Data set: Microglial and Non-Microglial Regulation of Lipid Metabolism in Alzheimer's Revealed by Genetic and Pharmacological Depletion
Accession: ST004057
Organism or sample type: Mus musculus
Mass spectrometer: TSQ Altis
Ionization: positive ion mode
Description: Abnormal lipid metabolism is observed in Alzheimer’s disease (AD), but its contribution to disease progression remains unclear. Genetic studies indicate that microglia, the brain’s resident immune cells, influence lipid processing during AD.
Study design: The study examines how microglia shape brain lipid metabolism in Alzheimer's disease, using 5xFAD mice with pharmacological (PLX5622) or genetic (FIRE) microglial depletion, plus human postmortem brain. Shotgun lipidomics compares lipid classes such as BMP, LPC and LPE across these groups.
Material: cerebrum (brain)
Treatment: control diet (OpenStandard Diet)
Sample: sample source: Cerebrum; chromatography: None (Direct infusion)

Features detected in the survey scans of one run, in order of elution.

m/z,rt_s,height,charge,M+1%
555.8,6,7.7e4,-,-
827.2,7,2.5e5,-,-
625.5,7,1.6e5,-,-
716.9,7,1.5e5,-,-
751.7,8,1.4e5,-,-
517.2,9,4.3e6,-,-
516.3,9,2.3e6,-,-
515.3,9,1.2e6,-,-
655.0,9,1.5e5,-,-
690.8,9,9.4e4,-,-
805.0,10,2.1e5,-,-
480.3,11,1.6e6,-,-
761.8,11,1.0e5,-,-
666.5,12,1.4e5,-,-
763.6,12,9.7e4,-,-
756.0,13,1.3e5,-,-
675.1,14,1.6e5,-,-
518.2,16,1.1e6,-,-
516.2,16,8.9e5,-,-
712.6,16,1.1e5,-,-
